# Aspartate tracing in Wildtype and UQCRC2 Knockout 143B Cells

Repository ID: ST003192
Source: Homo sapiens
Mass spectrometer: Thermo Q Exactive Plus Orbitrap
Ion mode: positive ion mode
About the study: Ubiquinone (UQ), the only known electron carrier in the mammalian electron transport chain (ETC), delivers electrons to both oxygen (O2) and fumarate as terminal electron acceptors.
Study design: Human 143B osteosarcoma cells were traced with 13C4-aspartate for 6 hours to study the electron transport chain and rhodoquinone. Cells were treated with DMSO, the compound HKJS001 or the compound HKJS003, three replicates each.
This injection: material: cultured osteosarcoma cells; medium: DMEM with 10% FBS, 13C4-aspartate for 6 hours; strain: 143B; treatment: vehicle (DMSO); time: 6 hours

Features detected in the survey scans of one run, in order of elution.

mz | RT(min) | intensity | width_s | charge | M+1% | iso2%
158.117 | 9.09 | 6.9e4 | 7 | - | - | -
144.065 | 9.11 | 2.5e5 | 26 | - | - | -
93.045 | 9.11 | 1.5e5 | 23 | - | - | -
303.067 | 9.11 | 1.1e5 | 7 | - | - | -
188.996 | 9.11 | 7.7e4 | 19 | - | - | -
108.081 | 9.11 | 4.2e4 | 9 | - | - | -
127.112 | 9.11 | 3.4e4 | 9 | - | - | -
187.001 | 9.13 | 1.8e5 | 14 | - | - | -
120.048 | 9.13 | 1.5e5 | 12 | - | - | -
76.031 | 9.13 | 9.3e4 | 12 | - | - | -
755.139 | 9.13 | 6.3e4 | 9 | - | - | -
221.074 | 9.13 | 4.6e4 | 26 | - | - | -
139.988 | 9.16 | 2.0e5 | 17 | - | - | -
340.027 | 9.16 | 1.9e5 | 16 | - | - | -
323.001 | 9.16 | 1.5e5 | 9 | - | - | -
271.103 | 9.16 | 1.1e5 | 9 | - | - | -
289.051 | 9.16 | 9.3e4 | 9 | - | - | -
141.983 | 9.16 | 8.3e4 | 26 | - | - | -
327.015 | 9.16 | 8.0e4 | 9 | - | - | -
129.066 | 9.16 | 7.5e4 | 38 | - | - | -
137.055 | 9.16 | 7.2e4 | 12 | - | - | -
232.986 | 9.16 | 5.5e4 | 12 | - | - | -
116.962 | 9.16 | 5.2e4 | 28 | - | - | -
124.112 | 9.16 | 5.0e4 | 91 | - | - | -
74.024 | 9.18 | 2.8e5 | 13 | - | - | -
230.991 | 9.18 | 1.2e5 | 13 | - | - | -
339.080 | 9.18 | 6.6e4 | 13 | - | - | -
276.166 | 9.18 | 5.4e4 | 9 | - | - | -
200.164 | 9.18 | 4.1e4 | 38 | - | - | -
519.178 | 9.21 | 1.9e5 | 26 | 1 | 29 | -
234.025 | 9.21 | 1.2e5 | 16 | - | - | -
249.108 | 9.21 | 9.1e4 | 14 | - | - | -
157.097 | 9.21 | 8.0e4 | 41 | - | - | -
741.124 | 9.21 | 8.0e4 | 9 | - | - | -
197.041 | 9.21 | 6.2e4 | 14 | - | - | -
75.094 | 9.21 | 5.7e4 | 41 | - | - | -
195.138 | 9.21 | 5.7e4 | 20 | - | - | -
757.087 | 9.21 | 5.6e4 | 13 | - | - | -
215.128 | 9.21 | 5.3e4 | 23 | - | - | -
308.109 | 9.21 | 5.1e4 | 6 | - | - | -
306.075 | 9.21 | 5.1e4 | 16 | - | - | -
267.195 | 9.21 | 3.9e4 | 9 | - | - | -
214.099 | 9.23 | 2.0e5 | 32 | - | - | -
101.071 | 9.23 | 1.2e5 | 26 | - | - | -
456.200 | 9.23 | 1.1e5 | 19 | - | - | -
324.059 | 9.23 | 1.1e5 | 17 | - | - | -
136.048 | 9.23 | 8.0e4 | 20 | - | - | -
151.086 | 9.23 | 4.6e4 | 20 | - | - | -
290.020 | 9.25 | 2.2e5 | 14 | - | - | -
194.032 | 9.25 | 1.6e5 | 12 | - | - | -
519.126 | 9.25 | 1.5e5 | 16 | - | - | -
310.112 | 9.25 | 9.3e4 | 10 | - | - | -
126.055 | 9.25 | 9.1e4 | 29 | - | - | -
195.016 | 9.25 | 8.5e4 | 14 | - | - | -
90.055 | 9.25 | 8.3e4 | 29 | - | - | -
112.051 | 9.25 | 8.2e4 | 25 | - | - | -
841.102 | 9.25 | 6.6e4 | 13 | - | - | -
162.022 | 9.25 | 6.5e4 | 29 | - | - | -
428.178 | 9.25 | 5.5e4 | 14 | - | - | -
483.045 | 9.25 | 4.8e4 | 9 | - | - | -
423.130 | 9.28 | 1.5e5 | 13 | - | - | -
819.123 | 9.28 | 1.3e5 | 12 | 1 | 36 | -
168.065 | 9.28 | 1.1e5 | 19 | - | - | -
213.040 | 9.28 | 9.7e4 | 13 | - | - | -
445.060 | 9.28 | 9.6e4 | 10 | - | - | -
292.102 | 9.28 | 6.5e4 | 13 | - | - | -
170.057 | 9.28 | 6.3e4 | 12 | - | - | -
422.035 | 9.28 | 5.5e4 | 19 | - | - | -
248.123 | 9.28 | 4.5e4 | 12 | - | - | -
150.112 | 9.28 | 4.4e4 | 61 | - | - | -
344.227 | 9.28 | 4.4e4 | 58 | - | - | -
400.243 | 9.28 | 4.2e4 | 12 | - | - | -
198.149 | 9.28 | 3.3e4 | 17 | - | - | -
173.155 | 9.28 | 3.1e4 | 9 | - | - | -
212.085 | 9.30 | 1.6e5 | 32 | - | - | -
212.086 | 9.30 | 1.4e5 | 17 | - | - | -
611.098 | 9.30 | 1.3e5 | 16 | - | - | -
275.038 | 9.30 | 1.0e5 | 13 | - | - | -
615.153 | 9.30 | 8.8e4 | 13 | - | - | -
616.044 | 9.30 | 8.7e4 | 12 | - | - | -
155.070 | 9.30 | 4.9e4 | 19 | - | - | -
270.148 | 9.30 | 4.4e4 | 14 | - | - | -
223.096 | 9.30 | 4.2e4 | 48 | - | - | -
284.961 | 9.30 | 3.9e4 | 54 | - | - | -
664.115 | 9.30 | 3.0e4 | 23 | - | - | -
405.009 | 9.33 | 1.9e5 | 16 | - | - | -
630.072 | 9.33 | 1.7e5 | 22 | - | - | -
205.082 | 9.33 | 8.8e4 | 16 | - | - | -
88.073 | 9.33 | 8.1e4 | 22 | - | - | -
125.096 | 9.33 | 4.8e4 | 140 | - | - | -
915.170 | 9.33 | 3.7e4 | 12 | - | - | -
124.041 | 9.35 | 1.3e5 | 19 | - | - | -
169.072 | 9.35 | 7.6e4 | 17 | - | - | -
165.091 | 9.35 | 3.3e4 | 20 | - | - | -
653.145 | 9.37 | 5.7e4 | 15 | - | - | -
686.200 | 9.37 | 4.5e4 | 15 | - | - | -
388.181 | 9.37 | 4.1e4 | 16 | - | - | -
183.095 | 9.37 | 3.7e4 | 30 | - | - | -
212.105 | 9.40 | 1.2e5 | 36 | - | - | -
124.052 | 9.40 | 3.9e4 | 12 | - | - | -
255.231 | 9.40 | 3.8e4 | 35 | - | - | -
282.279 | 9.40 | 3.0e4 | 9 | - | - | -
259.128 | 9.42 | 7.6e4 | 13 | - | - | -
176.961 | 9.42 | 5.6e4 | 16 | - | - | -
284.294 | 9.42 | 4.8e4 | 58 | - | - | -
95.049 | 9.42 | 4.5e4 | 41 | - | - | -
83.015 | 9.42 | 4.5e4 | 16 | - | - | -
259.092 | 9.42 | 4.2e4 | 13 | - | - | -
631.073 | 9.42 | 4.1e4 | 9 | - | - | -
206.154 | 9.42 | 3.4e4 | 64 | - | - | -
127.075 | 9.42 | 3.1e4 | 29 | - | - | -
262.103 | 9.45 | 1.1e5 | 20 | - | - | -
234.001 | 9.45 | 8.9e4 | 12 | - | - | -
260.053 | 9.45 | 7.4e4 | 15 | - | - | -
177.127 | 9.45 | 4.0e4 | 39 | - | - | -
176.093 | 9.45 | 3.8e4 | 12 | - | - | -
612.182 | 9.45 | 3.5e4 | 13 | - | - | -
399.250 | 9.45 | 3.3e4 | 19 | - | - | -
204.123 | 9.45 | 3.1e4 | 9 | - | - | -
255.064 | 9.47 | 9.8e4 | 13 | - | - | -
365.104 | 9.47 | 8.7e4 | 17 | - | - | -
214.969 | 9.47 | 7.5e4 | 12 | - | - | -
84.012 | 9.47 | 6.6e4 | 32 | - | - | -
303.177 | 9.47 | 6.6e4 | 15 | - | - | -
158.986 | 9.47 | 5.6e4 | 23 | - | - | -
191.066 | 9.47 | 4.3e4 | 9 | - | - | -
100.025 | 9.47 | 4.2e4 | 19 | - | - | -
295.226 | 9.47 | 4.2e4 | 17 | - | - | -
220.169 | 9.47 | 4.0e4 | 20 | - | - | -
346.047 | 9.50 | 1.2e5 | 15 | - | - | -
275.171 | 9.50 | 8.9e4 | 13 | - | - | -
299.121 | 9.50 | 6.5e4 | 10 | - | - | -
212.164 | 9.50 | 4.9e4 | 73 | - | - | -
442.184 | 9.50 | 4.4e4 | 10 | - | - | -
213.123 | 9.50 | 4.3e4 | 9 | - | - | -
173.155 | 9.50 | 3.9e4 | 12 | - | - | -
367.164 | 9.50 | 2.9e4 | 7 | - | - | -
156.991 | 9.52 | 1.6e5 | 22 | - | - | -
262.151 | 9.52 | 1.2e5 | 10 | - | - | -
241.031 | 9.52 | 1.2e5 | 17 | - | - | -
222.029 | 9.52 | 6.2e4 | 13 | - | - | -
232.101 | 9.52 | 5.8e4 | 12 | - | - | -
181.031 | 9.52 | 5.2e4 | 10 | - | - | -
347.167 | 9.52 | 4.8e4 | 10 | - | - | -
235.111 | 9.52 | 4.2e4 | 13 | - | - | -
271.143 | 9.54 | 1.8e5 | 12 | - | - | -
125.038 | 9.54 | 1.8e5 | 32 | - | - | -
204.134 | 9.54 | 1.2e5 | 10 | - | - | -
289.161 | 9.54 | 7.0e4 | 12 | - | - | -
330.060 | 9.54 | 6.2e4 | 10 | - | - | -
117.960 | 9.54 | 5.6e4 | 23 | - | - | -
318.177 | 9.54 | 5.0e4 | 6 | - | - | -
420.331 | 9.54 | 3.7e4 | 19 | - | - | -
169.058 | 9.54 | 3.6e4 | 7 | - | - | -
137.060 | 9.54 | 3.4e4 | 10 | - | - | -
211.056 | 9.54 | 3.1e4 | 10 | - | - | -
232.140 | 9.57 | 2.4e5 | 10 | - | - | -
164.067 | 9.57 | 1.3e5 | 35 | - | - | -
261.155 | 9.57 | 8.4e4 | 12 | - | - | -
235.092 | 9.57 | 8.2e4 | 22 | - | - | -
157.988 | 9.57 | 7.5e4 | 35 | - | - | -
141.051 | 9.57 | 5.5e4 | 23 | - | - | -
243.185 | 9.57 | 5.3e4 | 13 | - | - | -
275.091 | 9.57 | 4.4e4 | 7 | - | - | -
177.091 | 9.57 | 4.1e4 | 30 | - | - | -
352.054 | 9.57 | 3.6e4 | 6 | - | - | -
332.185 | 9.57 | 3.2e4 | 10 | - | - | -
187.071 | 9.59 | 1.4e5 | 16 | - | - | -
115.964 | 9.59 | 1.4e5 | 25 | - | - | -
253.008 | 9.59 | 8.0e4 | 16 | - | - | -
237.185 | 9.59 | 3.2e4 | 33 | - | - | -
263.123 | 9.62 | 9.8e4 | 9 | - | - | -
74.094 | 9.62 | 6.5e4 | 23 | - | - | -
161.980 | 9.62 | 6.4e4 | 10 | - | - | -
300.983 | 9.62 | 5.7e4 | 12 | - | - | -
618.197 | 9.62 | 5.5e4 | 12 | - | - | -
129.070 | 9.62 | 4.8e4 | 13 | - | - | -
173.156 | 9.62 | 4.0e4 | 10 | - | - | -
123.117 | 9.62 | 3.2e4 | 20 | - | - | -
163.123 | 9.62 | 2.8e4 | 7 | - | - | -
259.957 | 9.64 | 1.0e5 | 16 | - | - | -
205.004 | 9.64 | 5.4e4 | 17 | - | - | -
122.081 | 9.64 | 4.0e4 | 38 | - | - | -
458.383 | 9.64 | 3.4e4 | 15 | - | - | -
282.279 | 9.64 | 3.2e4 | 36 | - | - | -
82.066 | 9.64 | 3.1e4 | 16 | - | - | -
162.091 | 9.64 | 3.1e4 | 17 | - | - | -
338.076 | 9.67 | 1.7e5 | 13 | - | - | -
97.029 | 9.67 | 6.9e4 | 20 | - | - | -
537.165 | 9.67 | 4.6e4 | 9 | - | - | -
199.133 | 9.67 | 3.5e4 | 15 | - | - | -
202.122 | 9.67 | 3.1e4 | 13 | - | - | -
164.115 | 9.67 | 2.6e4 | 15 | - | - | -
256.927 | 9.69 | 1.0e5 | 26 | - | - | -
456.840 | 9.69 | 9.4e4 | 30 | - | - | -
618.072 | 9.69 | 6.5e4 | 17 | - | - | -
155.070 | 9.69 | 4.0e4 | 38 | - | - | -
293.907 | 9.69 | 2.6e4 | 12 | - | - | -
357.933 | 9.71 | 1.3e5 | 30 | - | - | -
316.907 | 9.71 | 6.5e4 | 38 | - | - | -
185.117 | 9.71 | 5.1e4 | 29 | - | - | -
416.882 | 9.71 | 4.5e4 | 16 | - | - | -
214.159 | 9.71 | 3.7e4 | 38 | - | - | -
335.278 | 9.71 | 3.0e4 | 15 | - | - | -
137.025 | 9.71 | 2.9e4 | 30 | - | - | -
398.952 | 9.71 | 2.4e4 | 7 | - | - | -
476.826 | 9.74 | 5.7e4 | 20 | - | - | -
99.056 | 9.74 | 3.1e4 | 13 | - | - | -
127.123 | 9.74 | 2.9e4 | 28 | - | - | -
308.109 | 9.74 | 2.9e4 | 10 | - | - | -
172.141 | 9.74 | 2.4e4 | 12 | - | - | -
454.815 | 9.76 | 4.7e4 | 19 | - | - | -
176.143 | 9.76 | 4.6e4 | 387 | - | - | -
209.059 | 9.76 | 4.5e4 | 15 | - | - | -
164.136 | 9.76 | 4.3e4 | 42 | - | - | -
352.305 | 9.76 | 3.3e4 | 17 | - | - | -
173.165 | 9.76 | 2.7e4 | 28 | - | - | -
290.146 | 9.79 | 5.1e4 | 17 | - | - | -
267.143 | 9.79 | 4.4e4 | 86 | - | - | -
415.884 | 9.79 | 4.4e4 | 25 | - | - | -
235.004 | 9.79 | 4.3e4 | 16 | - | - | -
109.029 | 9.79 | 4.3e4 | 13 | - | - | -
654.769 | 9.79 | 4.1e4 | 14 | - | - | -
111.081 | 9.79 | 3.4e4 | 44 | - | - | -
283.018 | 9.79 | 3.3e4 | 19 | - | - | -
332.185 | 9.79 | 2.7e4 | 19 | - | - | -
261.030 | 9.79 | 2.6e4 | 10 | - | - | -
267.064 | 9.81 | 8.4e4 | 16 | - | - | -
262.073 | 9.81 | 5.1e4 | 14 | - | - | -
136.084 | 9.81 | 4.7e4 | 29 | - | - | -
474.948 | 9.81 | 4.3e4 | 14 | - | - | -
148.076 | 9.81 | 3.7e4 | 54 | - | - | -
227.127 | 9.81 | 3.6e4 | 28 | - | - | -
761.218 | 9.81 | 3.2e4 | 13 | - | - | -
278.994 | 9.83 | 2.7e5 | 17 | - | - | -
335.073 | 9.83 | 1.9e5 | 16 | - | - | -
438.842 | 9.83 | 1.8e5 | 19 | - | - | -
245.056 | 9.83 | 1.6e5 | 22 | - | - | -
376.971 | 9.83 | 1.5e5 | 19 | - | - | -
263.081 | 9.83 | 1.4e5 | 25 | - | - | -
280.989 | 9.83 | 1.1e5 | 16 | - | - | -
638.927 | 9.83 | 1.0e5 | 12 | - | - | -
171.157 | 9.83 | 6.8e4 | 30 | - | - | -
160.043 | 9.83 | 4.5e4 | 10 | - | - | -
578.774 | 9.83 | 4.1e4 | 14 | - | - | -
433.886 | 9.83 | 3.6e4 | 12 | - | - | -
252.144 | 9.83 | 2.8e4 | 36 | - | - | -
134.027 | 9.86 | 2.5e5 | 20 | - | - | -
358.875 | 9.86 | 8.8e4 | 26 | - | - | -
461.918 | 9.86 | 8.1e4 | 19 | - | - | -
556.793 | 9.86 | 7.1e4 | 17 | - | - | -
378.966 | 9.86 | 5.6e4 | 17 | - | - | -
262.139 | 9.86 | 5.5e4 | 17 | - | - | -
396.860 | 9.86 | 4.5e4 | 20 | - | - | -
304.161 | 9.86 | 4.5e4 | 26 | - | - | -
243.026 | 9.86 | 4.3e4 | 20 | - | - | -
174.149 | 9.86 | 3.5e4 | 35 | - | - | -
103.087 | 9.86 | 2.8e4 | 20 | - | - | -
184.048 | 9.88 | 6.8e4 | 16 | - | - | -
124.042 | 9.88 | 6.6e4 | 25 | - | - | -
320.020 | 9.88 | 4.6e4 | 16 | - | - | -
171.005 | 9.88 | 4.3e4 | 14 | - | - | -
98.060 | 9.88 | 3.7e4 | 12 | - | - | -
235.913 | 9.91 | 4.0e4 | 20 | - | - | -
121.029 | 9.93 | 3.6e4 | 38 | - | - | -
304.175 | 9.93 | 3.4e4 | 32 | - | - | -
105.045 | 9.93 | 2.8e4 | 14 | - | - | -
199.096 | 9.96 | 4.7e4 | 62 | - | - | -
165.091 | 9.96 | 4.3e4 | 122 | - | - | -
213.148 | 9.96 | 3.7e4 | 9 | - | - | -
179.106 | 9.96 | 3.6e4 | 12 | - | - | -
310.113 | 9.98 | 1.7e5 | 16 | - | - | -
184.066 | 9.98 | 7.1e4 | 9 | - | - | -
171.156 | 9.98 | 5.8e4 | 10 | - | - | -
295.226 | 9.98 | 4.5e4 | 19 | - | - | -
537.165 | 9.98 | 3.5e4 | 10 | - | - | -
251.185 | 9.98 | 2.8e4 | 12 | - | - | -
225.138 | 9.98 | 2.8e4 | 13 | - | - | -
725.925 | 10.00 | 9.8e4 | 19 | - | - | -
264.195 | 10.00 | 2.8e4 | 14 | - | - | -
163.123 | 10.03 | 4.0e4 | 30 | - | - | -
287.241 | 10.03 | 3.5e4 | 10 | - | - | -
458.383 | 10.03 | 2.8e4 | 17 | - | - | -
276.155 | 10.05 | 8.5e4 | 17 | - | - | -
88.073 | 10.05 | 7.3e4 | 26 | - | - | -
570.998 | 10.05 | 4.8e4 | 23 | - | - | -
531.970 | 10.05 | 4.5e4 | 22 | - | - | -
308.279 | 10.05 | 4.5e4 | 166 | - | - | -
529.987 | 10.05 | 4.2e4 | 10 | - | - | -
202.122 | 10.05 | 3.8e4 | 13 | - | - | -
222.185 | 10.05 | 2.9e4 | 19 | - | - | -
178.086 | 10.05 | 2.9e4 | 14 | - | - | -
118.123 | 10.05 | 2.7e4 | 16 | - | - | -
205.155 | 10.08 | 5.7e4 | 22 | - | - | -
203.052 | 10.08 | 4.7e4 | 13 | - | - | -
226.180 | 10.08 | 3.7e4 | 70 | - | - | -
274.216 | 10.08 | 3.3e4 | 13 | - | - | -
205.082 | 10.10 | 1.5e5 | 17 | - | - | -
627.948 | 10.10 | 1.2e5 | 22 | - | - | -
91.029 | 10.10 | 1.0e5 | 160 | - | - | -
212.105 | 10.10 | 9.7e4 | 19 | - | - | -
567.969 | 10.10 | 4.4e4 | 19 | - | - | -
278.909 | 10.10 | 3.8e4 | 14 | - | - | -
255.195 | 10.10 | 3.7e4 | 6 | - | - | -
211.133 | 10.10 | 3.1e4 | 12 | - | - | -
529.969 | 10.12 | 2.4e5 | 22 | 1 | 31 | -
273.036 | 10.12 | 5.0e4 | 13 | - | - | -
213.185 | 10.12 | 4.5e4 | 20 | - | - | -
325.143 | 10.12 | 4.4e4 | 22 | - | - | -
97.040 | 10.12 | 3.6e4 | 33 | - | - | -
141.102 | 10.12 | 3.2e4 | 7 | - | - | -
388.253 | 10.12 | 3.1e4 | 22 | - | - | -
212.086 | 10.15 | 1.3e5 | 68 | - | - | -
262.050 | 10.15 | 1.1e5 | 63 | - | - | -
398.993 | 10.15 | 8.5e4 | 16 | - | - | -
184.067 | 10.15 | 6.3e4 | 12 | - | - | -
171.156 | 10.15 | 5.7e4 | 15 | - | - | -
121.101 | 10.15 | 4.4e4 | 62 | - | - | -
134.117 | 10.15 | 4.4e4 | 38 | - | - | -
423.925 | 10.15 | 4.3e4 | 10 | - | - | -
137.060 | 10.15 | 3.7e4 | 42 | - | - | -
335.279 | 10.15 | 3.6e4 | 17 | - | - | -
220.169 | 10.15 | 3.2e4 | 16 | - | - | -
244.066 | 10.17 | 8.3e4 | 16 | - | - | -
403.939 | 10.17 | 6.0e4 | 19 | - | - | -
693.010 | 10.17 | 5.3e4 | 10 | - | - | -
686.200 | 10.17 | 4.4e4 | 58 | - | - | -
176.103 | 10.17 | 3.5e4 | 19 | - | - | -
628.950 | 10.17 | 3.2e4 | 15 | - | - | -
122.081 | 10.17 | 3.2e4 | 22 | - | - | -
115.123 | 10.17 | 3.0e4 | 22 | - | - | -
282.154 | 10.17 | 2.8e4 | 13 | - | - | -
184.070 | 10.20 | 1.4e5 | 10 | - | - | -
343.959 | 10.20 | 5.9e4 | 17 | - | - | -
263.993 | 10.20 | 4.9e4 | 15 | - | - | -
371.024 | 10.20 | 4.2e4 | 6 | - | - | -
237.185 | 10.20 | 3.6e4 | 12 | - | - | -
177.091 | 10.20 | 3.2e4 | 10 | - | - | -
281.247 | 10.20 | 3.2e4 | 20 | - | - | -
133.105 | 10.20 | 3.2e4 | 10 | - | - | -
207.998 | 10.22 | 2.3e5 | 19 | - | - | -
422.035 | 10.22 | 1.7e5 | 16 | - | - | -
301.017 | 10.22 | 8.7e4 | 19 | - | - | -
408.019 | 10.22 | 8.3e4 | 17 | - | - | -
752.069 | 10.22 | 4.3e4 | 10 | - | - | -
126.128 | 10.22 | 3.5e4 | 42 | - | - | -
584.088 | 10.25 | 2.2e5 | 19 | 1 | 19 | -
183.074 | 10.25 | 4.9e4 | 16 | - | - | -
176.037 | 10.25 | 4.8e4 | 12 | - | - | -
612.119 | 10.25 | 4.4e4 | 9 | - | - | -
567.061 | 10.25 | 4.4e4 | 13 | - | - | -
295.143 | 10.25 | 4.0e4 | 13 | - | - | -
127.112 | 10.25 | 3.5e4 | 15 | - | - | -
589.044 | 10.27 | 1.2e5 | 19 | - | - | -
97.029 | 10.27 | 8.9e4 | 17 | - | - | -
426.991 | 10.27 | 5.5e4 | 17 | - | - | -
122.097 | 10.27 | 3.3e4 | 33 | - | - | -
91.095 | 10.27 | 2.9e4 | 16 | - | - | -
618.072 | 10.29 | 6.3e4 | 19 | - | - | -
198.149 | 10.29 | 4.4e4 | 6 | - | - | -
617.946 | 10.32 | 1.0e5 | 26 | - | - | -
202.122 | 10.32 | 3.3e4 | 16 | - | - | -
191.066 | 10.34 | 2.3e5 | 19 | - | - | -
397.165 | 10.34 | 1.9e5 | 35 | 1 | 21 | -
298.096 | 10.34 | 5.4e4 | 32 | - | - | -
228.123 | 10.34 | 5.0e4 | 202 | - | - | -
194.154 | 10.34 | 4.4e4 | 75 | - | - | -
206.190 | 10.34 | 3.5e4 | 9 | - | - | -
121.966 | 10.34 | 3.2e4 | 12 | - | - | -
115.131 | 10.34 | 3.0e4 | 9 | - | - | -
213.048 | 10.37 | 3.6e4 | 12 | - | - | -
139.086 | 10.37 | 3.1e4 | 44 | - | - | -
399.250 | 10.37 | 3.0e4 | 9 | - | - | -
243.185 | 10.39 | 1.8e5 | 6 | - | - | -
133.076 | 10.39 | 6.0e4 | 83 | - | - | -
303.047 | 10.39 | 5.3e4 | 17 | - | - | -
364.065 | 10.39 | 5.1e4 | 17 | - | - | -
212.108 | 10.39 | 3.0e4 | 15 | - | - | -
185.111 | 10.42 | 1.3e5 | 7 | - | - | -
175.144 | 10.42 | 6.0e4 | 20 | - | - | -
612.181 | 10.42 | 3.9e4 | 58 | - | - | -
213.185 | 10.42 | 3.3e4 | 23 | - | - | -
427.095 | 10.44 | 2.5e5 | 16 | - | - | -
144.048 | 10.44 | 2.0e5 | 39 | - | - | -
283.019 | 10.44 | 8.5e4 | 16 | - | - | -
261.037 | 10.44 | 4.8e4 | 13 | - | - | -
333.058 | 10.46 | 8.6e4 | 16 | - | - | -
618.197 | 10.46 | 6.6e4 | 41 | - | - | -
177.050 | 10.46 | 6.2e4 | 15 | - | - | -
436.866 | 10.46 | 5.5e4 | 34 | - | - | -
121.101 | 10.46 | 4.5e4 | 7 | - | - | -
215.128 | 10.46 | 4.0e4 | 58 | - | - | -
335.279 | 10.46 | 3.7e4 | 38 | - | - | -
198.149 | 10.46 | 3.5e4 | 6 | - | - | -
115.123 | 10.46 | 3.1e4 | 10 | - | - | -
327.079 | 10.49 | 2.6e5 | 13 | 1 | 13 | -
343.053 | 10.49 | 8.9e4 | 16 | - | - | -
484.276 | 10.49 | 5.3e4 | 17 | - | - | -
225.016 | 10.49 | 4.6e4 | 7 | - | - | -
319.923 | 10.49 | 4.1e4 | 48 | - | - | -
